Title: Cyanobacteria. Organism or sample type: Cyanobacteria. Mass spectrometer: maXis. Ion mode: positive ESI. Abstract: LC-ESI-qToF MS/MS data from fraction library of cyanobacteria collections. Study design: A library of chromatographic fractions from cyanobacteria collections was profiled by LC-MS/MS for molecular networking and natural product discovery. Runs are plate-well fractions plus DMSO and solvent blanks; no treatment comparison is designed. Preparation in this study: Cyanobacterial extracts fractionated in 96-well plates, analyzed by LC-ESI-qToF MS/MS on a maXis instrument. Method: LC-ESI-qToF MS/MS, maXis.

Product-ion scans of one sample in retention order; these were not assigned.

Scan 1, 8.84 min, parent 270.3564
184.8899, 999
167.1177, 881
158.1614, 813
158.9556, 779
248.8981, 711
146.9328, 694
207.2097, 626

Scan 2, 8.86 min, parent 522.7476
270.3226, 999
391.1505, 403
388.8513, 395
520.3249, 395
485.2694, 388
372.6515, 380
476.7993, 380
257.1296, 358
520.2594, 350
331.0017, 343
464.5240, 328
211.1954, 321
271.3273, 321
437.7251, 321
519.3423, 313
271.1729, 306
337.0708, 306
333.9330, 298
328.1626, 283
461.2871, 283
301.2032, 276
483.2029, 276
493.2704, 276
340.0472, 268
427.0017, 268
437.2507, 268
520.4311, 268
462.8481, 261

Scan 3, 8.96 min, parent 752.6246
709.3788, 999
711.3800, 630
710.3843, 526
713.3827, 212
712.3821, 188
125.1387, 122
499.1654, 110
694.3591, 106
750.4024, 104
442.2912, 97
504.8806, 97
441.2979, 95
693.3701, 95
466.5498, 93
685.8654, 93
709.4559, 93
710.9246, 91
596.8476, 88
677.2894, 88
714.3931, 88
684.4622, 86
483.8724, 84
617.8481, 84
749.4110, 84
655.3290, 82
298.0588, 80
749.6398, 80
749.5638, 73

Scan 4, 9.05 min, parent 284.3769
268.3120, 999
107.0846, 897
133.9828, 897
129.0838, 881
221.1873, 808
282.1816, 735
154.1245, 720
153.1309, 691
130.1189, 676
145.1049, 632
97.1255, 617
282.2418, 602
235.8665, 588
265.2725, 588
128.1158, 558
268.2729, 558
282.2755, 543
245.8833, 529
217.1080, 514

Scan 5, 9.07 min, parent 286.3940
284.2943, 999
220.9384, 133
268.3075, 129
144.1017, 103
270.2992, 101
159.9919, 92
126.9715, 87
102.0870, 85
224.1523, 80
245.0654, 80

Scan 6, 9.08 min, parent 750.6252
709.3889, 999
711.3868, 472
710.3906, 370
712.3857, 270
693.3393, 169
226.9521, 128
713.3777, 106
492.2633, 81
443.3379, 80
654.3350, 80
239.9716, 76
582.8240, 73
247.2068, 70
335.0580, 70
573.8715, 70
731.5535, 70
471.2890, 68
729.3864, 68
264.9320, 65
704.6083, 65
715.0618, 65
345.1594, 63
653.3134, 63
288.9213, 61
669.4147, 61
711.8625, 61
293.2868, 60
430.9033, 58

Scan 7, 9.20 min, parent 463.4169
394.2205, 999
177.1170, 690
133.9701, 642
393.2046, 630
118.9630, 619
156.8957, 606
226.9481, 559
395.8893, 559
242.2877, 547
226.2593, 523
137.0249, 511
171.0765, 511
294.2165, 476
385.1907, 476
461.3649, 464
171.1077, 452
415.1764, 452
253.0965, 440
325.0191, 428
339.0967, 428

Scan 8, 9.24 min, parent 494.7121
226.9469, 999
172.1143, 617
492.8069, 601
288.9218, 523
489.3665, 445
464.2311, 437
242.2867, 422
327.2010, 398
271.3236, 375
460.3339, 367
425.9576, 351
438.4491, 351
449.0276, 336
492.3155, 336
356.9047, 328
188.8534, 312
310.8268, 312
425.1490, 304
290.0786, 297
243.2804, 289
492.5491, 289
380.7957, 281
493.1240, 281
480.2325, 273
362.9236, 218

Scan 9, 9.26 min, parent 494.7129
158.9632, 999
270.3014, 920
203.9153, 675
294.9341, 587
271.3181, 519
360.8657, 489
431.0724, 480
413.2455, 441
206.8036, 431
288.9178, 431
441.2736, 431
271.0906, 421
303.1017, 421
243.2925, 411
437.2288, 411
471.7782, 411
491.3397, 411
293.0543, 401
427.2227, 401
226.9468, 392
242.2786, 392
491.2427, 392
492.5489, 362
491.2946, 352
397.1538, 343
492.5102, 294

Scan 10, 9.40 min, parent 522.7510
270.3180, 999
188.1057, 640
320.8559, 640
388.8492, 611
272.9856, 514
476.2488, 504
385.2338, 485
402.1877, 475
271.3243, 465
351.3796, 465
349.7703, 456
503.3142, 456
277.2096, 446
504.5998, 446
339.8688, 436
232.9719, 427
458.3742, 427
273.1401, 417
323.2195, 417
482.3253, 417
184.8805, 407
517.9657, 407
297.1060, 398
464.5070, 398
488.2292, 398
248.9435, 388
433.8221, 388
173.0717, 378

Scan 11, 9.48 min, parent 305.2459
247.8877, 999
303.1063, 965
265.1378, 827
171.8652, 810
189.1585, 740
236.1114, 740
140.0732, 723
305.2456, 706
296.7300, 689
109.0954, 672
245.1106, 672
245.1885, 672
290.8812, 637
303.1461, 637
216.8680, 620

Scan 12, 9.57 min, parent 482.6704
254.2857, 999
439.3188, 906
441.2932, 337
405.7570, 326
464.5255, 306
228.2777, 295
148.0054, 285
465.5403, 259
255.2960, 254
339.3878, 254
480.5502, 254
259.2777, 249
481.1634, 249
209.0379, 243
125.1318, 233
268.3063, 233
306.9099, 233
98.1008, 228
236.9042, 223
479.9755, 223
226.2538, 217
282.3143, 217
479.2478, 217
286.2680, 207
240.2787, 202
441.3369, 197
329.0855, 192
158.9604, 186

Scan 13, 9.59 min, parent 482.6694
254.2789, 999
367.9515, 384
480.5487, 363
407.7415, 349
465.5392, 349
245.1161, 342
310.3480, 328
474.3017, 328
440.3178, 314
334.8116, 307
414.2518, 307
192.8371, 301
226.9499, 301
248.1188, 301
128.9548, 293
282.3183, 293
380.8365, 293
474.2454, 293
226.2529, 286
258.2834, 286
355.1645, 286
417.1726, 286
449.2618, 286
255.2888, 279
467.3166, 279
325.6784, 273
480.0587, 273
175.1301, 266

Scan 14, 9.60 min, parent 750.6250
709.3804, 999
712.3792, 665
711.3808, 607
710.3865, 560
566.8835, 103
693.3852, 102
593.9164, 83
693.3339, 83
688.5735, 82
165.0193, 76
273.1996, 71
310.2358, 71
230.9267, 68
541.2623, 68
264.9750, 67
748.5880, 67
264.9264, 65
656.7774, 64
406.9464, 62
430.9306, 59
521.2299, 59
661.5024, 59
707.8625, 59
710.0770, 59
300.8596, 58
305.2412, 58
385.2289, 58
437.1608, 58

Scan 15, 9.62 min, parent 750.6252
709.3784, 999
710.3769, 845
711.3761, 756
712.3851, 279
441.2933, 103
187.0731, 81
710.5280, 77
748.5024, 77
694.3445, 74
655.3214, 72
693.3343, 71
683.0817, 65
129.9804, 62
285.1033, 62
579.9141, 62
586.7957, 62
330.9130, 60
335.2451, 60
713.3572, 60
362.9382, 59
415.7678, 59
747.5416, 59
184.8889, 58
226.9529, 58
369.2083, 58
715.1496, 58
333.0701, 56
340.9375, 56

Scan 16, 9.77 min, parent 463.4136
214.9332, 999
315.2693, 963
452.8223, 909
424.1408, 820
458.6797, 820
461.1687, 820
461.3554, 820
337.1658, 802
437.2548, 802
381.3397, 767
141.1282, 749
226.9497, 749
460.7903, 749
242.2917, 713
461.2870, 713
394.2219, 642
455.1837, 642
463.4120, 588
461.2221, 553

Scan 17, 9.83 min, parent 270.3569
105.1338, 999
97.1003, 819
215.1897, 573

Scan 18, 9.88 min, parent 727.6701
725.5754, 999
725.4148, 700
226.9451, 690
252.8763, 680
277.9241, 546
660.7918, 546
685.4559, 505
184.0736, 474
475.9263, 453
349.1848, 443
221.1408, 432
158.9581, 422
650.4022, 422
570.4166, 402
90.9752, 381
320.8757, 381
430.9039, 381
651.6053, 381
121.0570, 371
318.9043, 371
590.8204, 360
725.5129, 360
657.3781, 350
362.9194, 288
592.7985, 288
524.8268, 278

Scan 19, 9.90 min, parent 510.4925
508.5786, 999
508.3304, 215
507.8063, 206
256.2924, 148
254.3214, 139
188.1051, 132
507.3121, 130
158.9714, 127
122.0997, 113
499.3766, 113
508.2931, 113
508.8068, 113
428.2546, 111
243.1446, 106
226.9483, 104
374.8574, 104
451.7963, 104
490.8057, 104
508.0396, 102
199.0386, 97
216.9458, 97
358.7696, 97
503.3193, 97
254.2738, 95
467.7991, 95
403.2185, 92
199.0863, 88
297.3152, 88

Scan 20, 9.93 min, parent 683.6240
681.5596, 999
613.3231, 776
226.9561, 454
149.0220, 438
616.6931, 421
238.2147, 413
494.5765, 388
681.2687, 380
291.1613, 372
441.3012, 363
129.9860, 355
414.3405, 355
636.3696, 347
681.3652, 347
681.4194, 347
613.3575, 330
282.2639, 314
205.1277, 305
664.5567, 305
666.6562, 305
679.5716, 297
680.6311, 297
681.1545, 297
165.0055, 289
303.1098, 289
569.3357, 289

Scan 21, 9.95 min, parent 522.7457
270.3146, 999
320.8628, 403
520.5718, 340
271.3127, 269
148.0056, 264
522.7480, 260
431.9993, 251
488.3257, 251
156.8454, 242
341.1892, 233
488.8376, 228
133.0867, 219
432.1647, 219
420.1754, 215
436.4771, 215
268.2961, 211
158.9631, 202
215.0615, 202
369.1109, 193
378.0132, 193
443.8363, 193
505.2469, 193
515.5405, 188
520.3251, 188
184.8836, 184
414.7726, 184

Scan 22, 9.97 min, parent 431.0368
226.9494, 999
429.3252, 198
158.9667, 175
227.9570, 147
160.1170, 137
362.9717, 114
428.7519, 111
125.1338, 107
325.2503, 99
384.7674, 97
228.9675, 95
389.8814, 93
429.2258, 90
395.3234, 88
311.3117, 80
335.1238, 78
363.1840, 78
250.2660, 76
297.1601, 74
388.8449, 74
320.8640, 65
415.2463, 61

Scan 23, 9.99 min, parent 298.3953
157.0403, 999
137.0970, 932
228.2396, 916
177.1570, 732
258.9361, 732
117.9061, 716
296.3343, 716
119.0821, 699
184.9012, 633
256.2600, 600
275.0863, 600

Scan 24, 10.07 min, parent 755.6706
711.3766, 999
712.3900, 375
226.9542, 202
713.3792, 183
710.3783, 173
707.1110, 133
753.6279, 131
414.2751, 105
556.9690, 105
702.8635, 103
694.3599, 99
753.5037, 99
271.0910, 97
618.8434, 95
158.9634, 91
485.9191, 89
375.2646, 84
620.9041, 84
751.4489, 82
362.9297, 80
656.3470, 80
317.0599, 78
472.9023, 78
715.3978, 78
738.1416, 78
748.9763, 78
751.6260, 78
752.6235, 78

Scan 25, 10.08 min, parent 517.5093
317.9250, 999
184.8929, 984
161.1155, 909
442.2373, 863
177.1223, 848
469.2661, 817
270.3173, 742
309.2051, 742
251.1479, 696
406.0628, 681
474.8730, 681
278.9240, 651
379.9390, 651
486.3841, 651
514.3133, 651
425.3266, 636
330.2461, 606
441.3256, 606
472.2838, 606
475.1939, 606
459.1963, 590
485.2965, 590
226.9492, 575
242.9205, 575
245.0992, 575
341.1236, 560
243.9451, 545
293.6786, 545

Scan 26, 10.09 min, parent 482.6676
480.5493, 999
254.2840, 257
441.3205, 221
258.2799, 179
464.5184, 158
414.3031, 124
441.2857, 122
228.2730, 116
338.3838, 103
216.9332, 97
273.0304, 97
245.8909, 95
395.2896, 93
452.2471, 93
478.4825, 93
121.0659, 91
296.3199, 91
448.7799, 89
228.2331, 88
260.2788, 84
441.2125, 84
233.1134, 82
255.2847, 82
226.2535, 78
251.2928, 78
320.6516, 78
442.3374, 78
474.8206, 78

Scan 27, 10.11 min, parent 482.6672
480.5483, 999
254.2840, 356
465.5207, 135
283.3033, 116
286.3017, 114
242.2801, 112
464.5121, 112
321.1286, 109
441.3061, 103
116.1085, 99
232.1232, 95
324.8438, 95
349.1994, 88
480.1892, 88
416.8413, 86
258.2839, 84
411.7306, 84
418.6795, 84
197.9805, 82
231.1909, 80
296.3290, 80
411.2139, 80
453.0801, 80
477.8203, 80
183.2080, 78
215.0525, 78
410.7097, 78
240.2656, 76

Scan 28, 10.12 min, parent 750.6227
709.3763, 999
710.3815, 490
711.3765, 429
712.3823, 246
226.9483, 98
694.3445, 78
693.3378, 73
697.3811, 55
294.9475, 54
566.9146, 54
338.9799, 52
707.3683, 50
175.9428, 48
239.2374, 46
710.9766, 46
242.9384, 45
697.3338, 45
163.9662, 44
362.9253, 44
581.3069, 44
747.5407, 44
116.0356, 43
266.9490, 43
312.9380, 43
747.7223, 43
158.9604, 42
322.2527, 42
568.9155, 42

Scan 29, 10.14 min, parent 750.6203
709.3784, 999
710.3820, 641
711.3839, 552
712.3861, 166
693.3667, 96
226.9499, 87
713.3784, 54
683.4244, 50
653.3212, 46

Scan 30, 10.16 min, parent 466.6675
464.7985, 999
463.7815, 955
265.9627, 909
463.3027, 853
400.1823, 629
226.9544, 595
242.2851, 584
337.1626, 561
433.2621, 561
223.0597, 550
239.2257, 550
270.3086, 550
444.7764, 550
111.0581, 539
322.1535, 539
219.0867, 527
464.2662, 505
129.9851, 494
177.1646, 494
334.0934, 483
402.9494, 483
154.0598, 460
282.8219, 460
357.1270, 449
427.3354, 438
155.0591, 404
283.1733, 404
424.3340, 404

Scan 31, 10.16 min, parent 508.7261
306.8932, 999
438.2503, 967
135.1168, 574
289.1712, 521
475.8099, 500
506.3619, 500
122.0971, 468
463.3369, 468
465.3520, 457
506.5273, 457
492.5532, 446
226.9437, 436
315.2132, 436
381.1925, 436
475.2805, 436
493.5495, 436
377.1902, 425
103.0755, 414
286.3024, 414
449.7923, 414
305.0800, 404
227.9417, 393
256.3011, 393
465.1503, 393
505.3371, 393
492.5069, 383
308.8972, 372
404.4165, 372

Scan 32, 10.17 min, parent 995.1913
522.5966, 999
523.5994, 514
524.6074, 130
430.9189, 57
226.9539, 53
401.9654, 53
542.8921, 51
523.4410, 42
480.5654, 42

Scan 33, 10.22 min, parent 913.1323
522.5984, 999
523.5999, 251
226.9490, 207
362.9223, 126
158.9710, 109
496.5735, 107
524.6130, 107
254.9651, 99
482.5232, 98
273.1852, 93
523.8547, 93
243.9388, 84
356.9168, 81
566.8974, 81
224.1548, 78
845.9383, 78
892.4282, 78
398.8821, 76
452.9625, 76
711.4882, 76
165.0118, 74
209.0328, 74
362.9526, 74
911.5372, 74
244.9249, 73
265.9621, 73
327.0828, 73
411.8691, 73

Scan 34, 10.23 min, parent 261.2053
259.1202, 999
175.1263, 708
258.2706, 624
259.0804, 569
259.2760, 541
259.1495, 527

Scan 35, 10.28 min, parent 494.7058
226.9507, 999
492.5574, 454
362.9212, 324
492.2909, 300
150.9276, 209
287.8033, 201
463.2610, 201
158.9586, 197
242.2943, 197
242.2741, 186
420.3606, 186
177.1095, 178
268.3044, 170
493.1221, 166
425.1129, 162
303.1411, 158
330.8075, 154
438.2431, 154
445.2224, 154
336.3200, 150
390.3378, 150
455.3077, 150
432.3650, 146
492.3536, 146
435.3323, 142
270.3076, 122
369.9648, 122

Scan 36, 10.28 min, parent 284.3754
98.0954, 999
282.2845, 999
218.1077, 979
141.0011, 918
225.1423, 918
182.1091, 897
201.0533, 877
215.1237, 815
159.0889, 754
260.0838, 754

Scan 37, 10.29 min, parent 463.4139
158.9624, 999
303.0753, 625
378.1811, 625
426.2801, 612
461.7505, 599
461.3509, 549
397.2473, 487
447.3703, 487
461.2718, 487
409.1890, 475
414.7621, 475
116.1563, 462
226.9489, 462
393.2166, 437
461.2021, 412
460.3053, 387

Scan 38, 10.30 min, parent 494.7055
226.9493, 999
492.5507, 666
270.3132, 347
226.2596, 295
242.2926, 267
156.9927, 239
361.0556, 216
492.3278, 216
311.3007, 206
480.4998, 197
158.9597, 192
290.2379, 192
222.9200, 188
450.4000, 188
462.2752, 183
294.9253, 173
362.9106, 173
428.2776, 173
243.2864, 169
336.3264, 169
424.1863, 169
491.5623, 169
428.9532, 164
456.3085, 145
471.7808, 131

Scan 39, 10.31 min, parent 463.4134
325.0645, 999
393.2083, 999
227.9507, 768
431.2722, 594
226.9494, 565
227.0084, 550
394.2223, 550
461.1636, 550
461.3134, 550
270.3281, 536
242.2479, 521
337.1516, 521

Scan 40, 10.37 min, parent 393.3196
226.9407, 999
226.9677, 722
120.9834, 626
149.0255, 614
329.2542, 614
371.7979, 614
261.1220, 602
333.2738, 566
349.1835, 542
333.9461, 505
222.1228, 493
150.0274, 481
158.9667, 469
321.8517, 469
265.0884, 457
145.1041, 445
169.1130, 445
256.9495, 445
390.2603, 445
167.0313, 433
334.3062, 433

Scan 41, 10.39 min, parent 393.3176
195.1320, 999
257.0812, 999
311.1106, 999
149.0182, 963
183.0028, 944
226.9506, 926
158.9561, 908
325.0592, 908
309.2358, 763
362.1785, 763
245.0266, 708
256.9536, 708
293.7596, 690
305.8513, 690
390.2775, 690
113.1298, 672
346.7797, 672
155.0209, 636
391.1836, 581
391.3222, 545

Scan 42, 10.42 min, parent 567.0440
226.9507, 999
362.9279, 819
430.9163, 734
536.3134, 311
363.9394, 301
227.9629, 283
129.9853, 235
158.9638, 204
565.3305, 189
169.1196, 168
101.0068, 161
117.0105, 161
562.3425, 158
432.9037, 152
156.9475, 149
130.0670, 143
162.0180, 140
214.0826, 140
315.1928, 140
428.2753, 140
498.8916, 140
496.9126, 137
534.8261, 137
565.5096, 137
495.8576, 128
564.3554, 128
226.7838, 125
427.2549, 125

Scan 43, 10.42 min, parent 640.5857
638.5437, 999
637.5275, 930
359.2181, 623
636.9746, 534
335.0479, 515
420.8836, 505
507.4530, 495
243.9375, 485
301.1814, 485
557.2817, 485
569.3210, 485
186.0931, 475
265.9725, 455
567.5161, 445
283.2677, 416
304.9730, 416
606.3826, 416
109.0641, 406
553.3011, 406
226.0383, 396
226.9474, 386
268.1674, 386
406.1124, 386
158.9643, 376
420.2226, 376
293.2190, 366
605.8536, 366
637.6834, 366

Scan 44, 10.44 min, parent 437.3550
371.1660, 999
129.9854, 657
374.2761, 644
320.8595, 631
434.3458, 631
351.9471, 592
411.2410, 592
371.1953, 565
435.1843, 539
390.3542, 526
434.2896, 526
298.9915, 513
369.2467, 500
372.9877, 486
435.2236, 486
127.1540, 473
205.0020, 460
423.2956, 460
252.8692, 434

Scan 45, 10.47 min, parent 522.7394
270.3130, 999
520.5723, 287
388.8481, 253
271.3159, 168
243.9170, 163
268.3079, 141
297.2014, 141
464.5233, 134
442.2471, 129
348.0494, 114
472.1039, 114
503.3240, 112
438.9228, 109
515.3085, 109
420.3732, 107
519.9304, 107
519.3139, 105

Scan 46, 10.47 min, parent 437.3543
435.2033, 999
403.7379, 712
273.8105, 624
177.0928, 587
422.6935, 574
435.3784, 549
435.1335, 512
265.9561, 500
299.2114, 500
371.1680, 500
182.9928, 487
254.8730, 487
320.8591, 475
311.0908, 462
148.0489, 450
299.9691, 450
321.1229, 450
376.8204, 450
435.3266, 450
389.8428, 437
435.2726, 437
184.8802, 425

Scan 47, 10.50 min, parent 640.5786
638.5390, 999
637.5416, 567
226.9497, 526
607.5786, 405
227.2035, 398
212.1423, 358
508.8523, 351
417.3275, 344
296.3275, 337
156.0788, 331
310.3018, 331
331.2202, 324
597.5078, 324
177.1114, 304
370.9000, 297
579.0063, 297
320.8664, 290
549.4186, 290
569.3383, 290
427.2548, 277
638.8959, 277
426.8149, 270
502.8156, 263
158.9655, 256
215.0852, 256
398.8317, 256
369.8852, 250
439.2691, 250

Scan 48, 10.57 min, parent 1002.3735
522.5941, 999
523.6009, 317
362.9226, 243
524.5906, 203
226.9497, 154
522.6498, 135
526.5711, 97
913.8153, 97
158.9591, 95
481.8160, 91
308.8875, 87
613.5176, 87
531.3807, 85
796.7472, 85
227.9569, 83
494.2594, 83
770.8320, 83
498.9372, 82
523.2590, 82
999.0299, 80
405.1147, 78
480.5677, 78
566.8954, 76
869.7312, 76
129.9899, 74
498.8883, 74
524.6246, 74
524.8318, 74

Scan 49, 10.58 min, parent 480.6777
256.2610, 999
441.2938, 824
230.2491, 581
258.2636, 493
254.2860, 462
464.5178, 375
242.2934, 368
255.2847, 362
437.5034, 350
441.3520, 312
257.2806, 293
217.1184, 287
321.1628, 287
200.2104, 281
228.2758, 281
312.3491, 281
226.2631, 275
265.9632, 268
268.2916, 268
447.4518, 268
231.2586, 262
228.2338, 256
285.3026, 256
286.3035, 256
338.3745, 250
478.2943, 250
229.2388, 243
323.1162, 243

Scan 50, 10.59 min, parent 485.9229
483.5323, 999
482.5335, 350
465.5169, 176
484.2690, 150
255.2825, 139
483.2663, 124
483.3743, 120
449.2423, 102
424.1110, 98
442.2898, 98
230.2482, 95
451.2308, 93
443.7432, 91
210.2227, 89
226.2601, 89
411.2213, 87
481.7031, 87
474.8021, 85
259.2782, 82
348.0614, 82
375.1954, 82
218.9163, 78
481.2447, 78
319.1323, 76
481.3844, 76
204.9794, 74
260.2669, 74
375.2343, 72

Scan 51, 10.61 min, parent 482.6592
480.5462, 999
441.3088, 163
464.5165, 107
257.2603, 94
254.2861, 74
442.2969, 68
256.2621, 64
259.2840, 63
257.0696, 54
349.9416, 54
412.2178, 50
452.8419, 47
370.1187, 45
255.2844, 44
265.9550, 44
270.3123, 44
345.3637, 44
282.3116, 42
214.1263, 41
276.1467, 41
327.3426, 41
167.1073, 40
197.2230, 40
345.2750, 40
351.1896, 40
